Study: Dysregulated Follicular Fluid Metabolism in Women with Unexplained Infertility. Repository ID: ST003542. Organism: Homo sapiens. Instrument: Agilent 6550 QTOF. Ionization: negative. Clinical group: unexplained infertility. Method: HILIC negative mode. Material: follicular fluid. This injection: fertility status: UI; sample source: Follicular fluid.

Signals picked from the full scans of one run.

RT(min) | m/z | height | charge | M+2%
22.54 | 148.9507 | 3.6e2 | - | -
22.54 | 202.9169 | 3.5e2 | - | -
22.54 | 264.9913 | 3.1e2 | - | -
22.54 | 202.8283 | 2.6e2 | - | -
22.56 | 268.7969 | 2.8e2 | - | -
22.58 | 210.9459 | 9.1e2 | - | -
22.58 | 110.9078 | 5.3e2 | - | -
22.58 | 145.8829 | 3.3e2 | - | -
22.61 | 163.0039 | 4.6e2 | - | -
22.64 | 152.9787 | 5.4e2 | - | -
22.64 | 154.9921 | 2.5e2 | - | -
22.66 | 141.8689 | 9.8e2 | - | -
22.68 | 306.9374 | 2.8e2 | - | -
22.71 | 206.9729 | 6.0e2 | - | -
22.71 | 186.8730 | 4.4e2 | - | -
22.71 | 246.0949 | 4.3e2 | - | -
22.73 | 156.9559 | 5.1e2 | - | -
22.73 | 229.8761 | 5.0e2 | - | -
22.73 | 260.7857 | 4.7e2 | - | -
22.73 | 198.9417 | 4.6e2 | - | -
22.73 | 264.7796 | 4.2e2 | - | -
22.75 | 165.8412 | 6.2e2 | - | -
22.75 | 343.9941 | 5.4e2 | - | -
22.76 | 150.9816 | 3.6e2 | - | -
22.78 | 223.8371 | 1.0e3 | - | -
22.78 | 247.0379 | 7.5e2 | - | -
22.78 | 303.0521 | 4.2e2 | - | -
22.81 | 176.8254 | 5.0e2 | - | -
22.81 | 158.9781 | 4.9e2 | - | -
22.81 | 260.9322 | 3.1e2 | - | -
22.83 | 152.8562 | 3.3e2 | - | -
22.83 | 150.9479 | 3.1e2 | - | -
22.87 | 187.8745 | 5.5e2 | - | -
22.93 | 134.8915 | 3.9e2 | - | -
